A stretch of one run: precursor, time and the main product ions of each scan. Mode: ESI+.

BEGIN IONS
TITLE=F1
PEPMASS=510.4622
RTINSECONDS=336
510.4568 100
493.4078 17
59.0632 15
184.0718 15
452.4080 11
88.1105 10
469.3350 7
475.4644 4
457.4113 2
END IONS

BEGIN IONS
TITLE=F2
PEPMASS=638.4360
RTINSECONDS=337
638.4341 100
621.3107 90
509.1869 21
88.1130 19
565.2497 16
453.1245 4
END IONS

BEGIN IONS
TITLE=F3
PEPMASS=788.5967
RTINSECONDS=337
730.5380 100
603.5323 76
184.0721 25
601.5190 8
602.5343 7
END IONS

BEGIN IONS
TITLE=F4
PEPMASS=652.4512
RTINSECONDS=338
652.4520 100
102.1292 15
635.3795 14
439.2142 9
635.3479 6
551.3115 3
309.1442 2
301.1411 2
439.1863 2
60.0885 1
617.4944 1
END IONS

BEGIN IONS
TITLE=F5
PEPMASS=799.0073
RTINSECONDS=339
613.5312 100
391.2812 32
614.5228 21
149.0194 20
339.2933 10
340.2885 5
327.2821 5
END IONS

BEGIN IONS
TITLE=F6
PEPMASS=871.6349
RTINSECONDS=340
611.5411 100
88.1115 26
END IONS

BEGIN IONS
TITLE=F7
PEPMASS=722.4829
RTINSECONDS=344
664.5011 100
184.0675 81
530.4158 56
635.3752 49
705.4833 42
705.6002 21
102.1246 21
664.5402 20
185.0748 20
607.5758 19
102.1334 18
88.1110 16
664.4739 15
284.2826 13
621.3151 10
283.2768 7
END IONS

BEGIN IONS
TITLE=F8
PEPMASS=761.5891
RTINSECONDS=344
761.5923 100
576.5074 26
184.0710 14
577.5250 8
703.5854 7
219.1734 3
185.0759 3
744.4766 2
744.5286 2
483.3567 2
575.4973 1
621.4910 1
577.4923 1
718.4658 1
621.4744 1
620.4675 1
575.4655 1
575.5381 1
END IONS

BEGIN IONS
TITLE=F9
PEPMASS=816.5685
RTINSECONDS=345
816.5722 100
627.5354 56
758.5641 40
736.6236 10
184.0744 9
736.6010 9
799.5486 8
757.5552 8
631.5381 5
618.5721 3
627.5806 3
757.4760 3
798.6501 3
636.6119 2
799.5193 2
798.6143 2
END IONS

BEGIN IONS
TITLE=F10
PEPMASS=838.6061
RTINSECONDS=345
780.5575 100
838.6176 35
697.5084 24
653.5472 18
184.0730 10
578.5265 7
END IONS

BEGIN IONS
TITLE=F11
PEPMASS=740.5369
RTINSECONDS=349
599.4946 100
551.5054 87
598.4920 15
597.4863 10
625.5220 10
723.5111 8
312.2604 5
313.2654 4
END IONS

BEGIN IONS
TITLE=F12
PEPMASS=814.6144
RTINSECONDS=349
756.5552 100
673.5136 18
629.5418 16
184.0719 12
END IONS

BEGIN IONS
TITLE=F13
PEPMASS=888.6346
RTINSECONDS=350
830.5726 100
628.5396 45
703.5687 19
184.0725 8
611.5408 7
627.5380 5
END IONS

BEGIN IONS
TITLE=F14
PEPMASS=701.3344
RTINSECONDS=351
575.5057 100
184.0722 20
END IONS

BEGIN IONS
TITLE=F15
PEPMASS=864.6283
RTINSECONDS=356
806.5717 100
679.5607 55
184.0729 10
604.5421 4
678.5580 4
END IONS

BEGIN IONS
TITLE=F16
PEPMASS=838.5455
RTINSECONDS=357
653.5497 100
838.5538 90
697.5223 44
652.5396 7
651.5348 5
END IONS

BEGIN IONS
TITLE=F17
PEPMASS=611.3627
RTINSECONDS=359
611.3679 100
499.2445 55
555.2976 36
443.1756 13
387.1193 4
END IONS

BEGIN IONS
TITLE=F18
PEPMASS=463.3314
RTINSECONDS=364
463.3314 100
251.0826 17
351.2090 14
350.2018 10
239.0785 5
430.0992 4
223.0858 2
252.0868 2
294.1444 2
165.0937 1
445.3132 1
322.1711 1
235.0780 1
END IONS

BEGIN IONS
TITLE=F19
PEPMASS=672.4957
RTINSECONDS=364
672.5051 100
285.2444 41
388.2609 19
509.4593 13
531.4724 10
531.4934 7
388.2827 4
427.3001 3
413.2787 2
408.2672 2
462.2899 2
654.4890 2
408.2467 2
END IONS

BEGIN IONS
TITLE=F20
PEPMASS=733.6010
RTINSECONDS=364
184.0733 100
185.0762 33
731.2221 7
124.9994 5
END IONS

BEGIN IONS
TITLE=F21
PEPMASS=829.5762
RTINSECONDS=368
770.4862 100
646.4916 86
645.4874 14
769.4788 10
624.5103 10
END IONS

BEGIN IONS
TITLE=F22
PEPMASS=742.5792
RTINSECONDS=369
742.5696 100
601.5096 23
724.5777 18
184.0721 10
562.5184 7
544.5105 4
600.5094 3
262.2523 3
627.5361 2
683.4930 2
599.5031 1
END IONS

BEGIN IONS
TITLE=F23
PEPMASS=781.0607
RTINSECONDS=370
781.0510 100
754.5352 39
721.4742 35
184.0709 30
597.4849 30
755.5514 28
732.5442 28
591.5276 21
733.5564 20
722.4779 16
575.5099 13
755.5271 11
550.3370 8
146.9788 8
597.4649 7
550.3110 6
591.5537 6
732.5800 5
598.4771 5
721.5148 5
652.9499 5
722.5003 4
592.5119 4
592.5463 4
778.0499 3
516.5172 3
733.5820 3
695.4558 3
END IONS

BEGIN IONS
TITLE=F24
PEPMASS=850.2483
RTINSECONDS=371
850.2526 100
355.0695 36
371.1018 24
445.1230 12
815.2204 11
665.5498 11
623.5068 11
281.0488 10
429.0927 10
341.0198 8
792.5754 7
184.0740 7
267.0003 6
297.0775 5
732.5577 5
415.0387 4
665.5823 4
763.4529 4
792.5355 4
503.1250 3
223.0675 3
806.5809 3
763.4905 2
207.0306 2
623.4724 2
503.1073 2
806.5546 2
519.1418 2
END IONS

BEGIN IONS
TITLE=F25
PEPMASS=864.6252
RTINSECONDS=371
806.5722 100
679.5641 13
184.0724 10
723.5348 10
END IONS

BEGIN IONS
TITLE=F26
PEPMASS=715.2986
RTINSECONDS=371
574.4904 100
574.5210 47
573.5085 42
313.2683 39
600.4988 32
600.5184 32
184.0708 24
END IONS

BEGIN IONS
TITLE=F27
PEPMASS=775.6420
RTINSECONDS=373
717.5930 100
590.5583 82
184.0726 22
589.5509 10
386.2793 7
387.2828 6
758.5809 6
340.2938 6
634.5210 5
341.2973 4
END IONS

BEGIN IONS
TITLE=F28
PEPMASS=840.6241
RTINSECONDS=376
699.5377 100
782.5729 41
655.5662 10
184.0729 4
END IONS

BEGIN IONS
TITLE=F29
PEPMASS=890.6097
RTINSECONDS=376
832.5907 100
890.6187 45
613.5584 44
705.5867 20
873.5898 17
184.0731 10
630.5566 8
END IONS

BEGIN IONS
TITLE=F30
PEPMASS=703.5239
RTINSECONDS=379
184.0731 100
541.5372 94
577.5234 65
523.5291 56
540.5402 24
522.5210 13
505.5218 5
685.5739 5
END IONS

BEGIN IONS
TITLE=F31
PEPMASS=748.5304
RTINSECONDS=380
748.5357 100
361.2750 36
388.2630 24
607.5105 16
184.0735 6
484.2863 3
730.5212 2
203.1799 2
563.5405 2
185.0763 2
END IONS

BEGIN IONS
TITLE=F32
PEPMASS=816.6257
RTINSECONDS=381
758.5721 100
631.5642 71
675.5354 42
184.0728 12
END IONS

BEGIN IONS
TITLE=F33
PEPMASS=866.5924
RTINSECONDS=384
808.5888 100
681.5845 93
866.5997 85
184.0730 10
725.5522 4
END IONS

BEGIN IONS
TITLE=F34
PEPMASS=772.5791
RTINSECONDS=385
772.5781 100
339.2899 20
184.0732 12
629.5387 7
336.2930 3
385.2766 2
587.5478 2
755.5519 1
506.2784 1
754.6315 1
434.2654 1
583.5555 1
770.1122 1
627.5382 1
631.5321 1
END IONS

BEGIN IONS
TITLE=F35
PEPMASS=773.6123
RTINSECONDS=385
184.0731 100
340.2918 48
339.2878 46
755.6098 19
337.2970 12
185.0749 9
630.5399 9
738.5935 9
756.6028 9
336.2969 8
588.5461 7
386.2697 5
558.5286 5
435.2831 5
END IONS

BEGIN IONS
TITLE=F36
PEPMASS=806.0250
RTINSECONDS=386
184.0732 100
747.5753 90
606.5536 28
747.4761 7
623.4948 7
746.5663 7
623.5178 6
END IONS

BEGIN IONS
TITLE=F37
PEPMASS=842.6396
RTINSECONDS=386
784.5895 100
842.6274 31
657.5744 15
184.0731 11
END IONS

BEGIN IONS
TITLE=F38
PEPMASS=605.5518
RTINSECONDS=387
575.3063 100
605.5524 89
117.0096 17
347.1772 5
END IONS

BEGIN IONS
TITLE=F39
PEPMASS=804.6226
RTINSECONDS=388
746.5718 100
605.5516 98
184.0720 17
END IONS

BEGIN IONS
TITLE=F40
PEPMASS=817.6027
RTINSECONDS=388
676.5394 100
632.5702 70
759.5748 8
675.5383 8
631.5674 7
184.0724 6
END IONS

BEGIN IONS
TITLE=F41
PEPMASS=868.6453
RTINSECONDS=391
810.6028 100
868.6407 41
683.5907 12
184.0726 10
END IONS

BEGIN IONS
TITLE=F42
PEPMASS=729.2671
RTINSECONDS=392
567.5609 100
549.5373 73
265.2737 59
548.5426 57
565.5376 37
547.5383 27
184.0708 24
264.2699 21
566.5285 15
550.5418 11
549.4891 11
253.2728 9
390.2844 7
302.3070 6
567.5077 6
566.5565 6
END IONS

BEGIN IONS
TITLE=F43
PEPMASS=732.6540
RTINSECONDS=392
184.0726 100
185.0755 37
714.6010 12
730.2724 6
125.0000 6
END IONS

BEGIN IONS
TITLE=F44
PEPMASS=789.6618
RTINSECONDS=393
604.5380 100
731.6085 30
605.5499 18
603.5356 11
184.0735 7
END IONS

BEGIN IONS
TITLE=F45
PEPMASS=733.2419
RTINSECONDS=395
184.0730 100
185.0759 23
186.0773 7
END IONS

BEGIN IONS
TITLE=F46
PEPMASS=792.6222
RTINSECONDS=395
734.5725 100
651.5377 40
607.5590 36
184.0732 34
606.5553 7
605.5510 5
END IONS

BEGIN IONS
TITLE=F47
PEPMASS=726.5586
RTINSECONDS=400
362.2784 100
585.5188 72
363.2805 64
365.2654 59
361.2752 56
364.2616 42
366.2685 30
546.5263 16
708.5312 13
584.5144 10
264.2684 8
485.2904 6
266.2853 6
486.2882 5
203.1812 5
267.2867 5
583.5052 5
280.2703 5
204.1811 5
END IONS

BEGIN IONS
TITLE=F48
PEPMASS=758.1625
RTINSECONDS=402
184.0729 100
755.6004 6
185.0736 5
END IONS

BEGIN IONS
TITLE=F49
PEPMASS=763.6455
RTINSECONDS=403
184.0727 100
185.0757 48
186.0772 36
761.1570 6
187.0797 5
END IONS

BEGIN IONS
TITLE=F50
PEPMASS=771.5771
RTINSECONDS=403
753.6101 100
760.5879 39
591.5558 32
573.5436 26
184.0734 18
262.2533 10
263.2553 7
590.5499 6
572.5406 5
723.4945 5
561.5443 5
END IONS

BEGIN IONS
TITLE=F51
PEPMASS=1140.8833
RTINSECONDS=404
760.5840 100
761.5887 52
1140.8982 7
184.0697 6
750.5926 5
750.5491 5
END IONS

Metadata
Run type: pooled QC
Data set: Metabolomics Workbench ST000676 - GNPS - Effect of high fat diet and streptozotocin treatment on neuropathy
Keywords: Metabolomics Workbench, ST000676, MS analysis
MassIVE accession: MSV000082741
